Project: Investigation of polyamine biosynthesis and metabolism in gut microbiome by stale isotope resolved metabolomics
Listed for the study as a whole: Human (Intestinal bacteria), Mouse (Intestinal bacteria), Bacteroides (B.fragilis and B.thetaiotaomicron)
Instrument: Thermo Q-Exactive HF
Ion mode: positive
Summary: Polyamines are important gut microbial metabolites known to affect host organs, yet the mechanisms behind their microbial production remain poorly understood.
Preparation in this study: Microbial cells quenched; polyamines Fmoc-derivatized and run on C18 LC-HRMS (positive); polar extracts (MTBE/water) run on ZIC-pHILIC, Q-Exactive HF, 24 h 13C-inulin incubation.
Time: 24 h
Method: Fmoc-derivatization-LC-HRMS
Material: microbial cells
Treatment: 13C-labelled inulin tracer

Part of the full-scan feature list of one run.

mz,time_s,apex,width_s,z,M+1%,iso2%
160.0049,59,1.3e6,11,-,-,-
153.0405,59,1.2e6,8,-,-,-
127.1118,59,9.0e5,45,-,-,-
97.0651,59,6.3e5,78,-,-,-
145.1221,59,5.3e5,302,-,-,-
301.9827,60,3.5e6,10,1,10,-
420.9808,60,2.5e6,8,-,-,-
136.0214,60,2.1e6,3,-,-,-
159.9916,60,1.4e6,4,-,-,-
694.9979,60,6.4e5,9,1,34,-
210.9797,60,1.6e6,11,-,-,-
149.0447,60,5.9e5,8,-,-,-
150.0582,60,1.9e6,7,-,-,-
143.1429,60,9.4e5,24,-,-,-
113.0963,60,6.3e5,26,-,-,-
138.0160,60,6.2e5,2,-,-,-
283.9721,61,2.4e6,10,1,8,-
81.0704,61,2.3e6,2,1,10,-
139.1116,61,1.7e6,26,1,15,-
370.0456,61,1.1e6,8,1,15,-
121.1012,61,1.0e6,25,1,14,-
558.9927,61,9.8e5,9,1,25,-
460.0149,61,7.2e5,7,-,-,-
287.0182,61,5.4e5,10,-,-,-
398.9988,61,5.3e5,9,-,-,-
114.0915,61,2.3e6,8,-,-,-
159.9913,61,1.2e6,5,-,-,-
159.9924,61,9.7e5,3,-,-,-
255.0187,62,3.6e6,10,-,-,-
136.0214,62,2.3e6,3,-,-,-
172.1522,62,8.6e5,8,-,-,-
273.0293,62,3.5e6,10,1,10,-
529.0364,62,3.2e6,9,1,20,5
81.0704,62,2.4e6,5,-,-,-
79.0548,62,2.0e6,25,-,-,-
392.0274,62,1.7e6,8,-,-,-
228.9903,62,5.8e5,11,-,-,-
149.0448,63,6.3e5,12,-,-,-
115.1119,63,1.3e6,14,-,-,-
121.0648,63,6.7e5,306,-,-,-
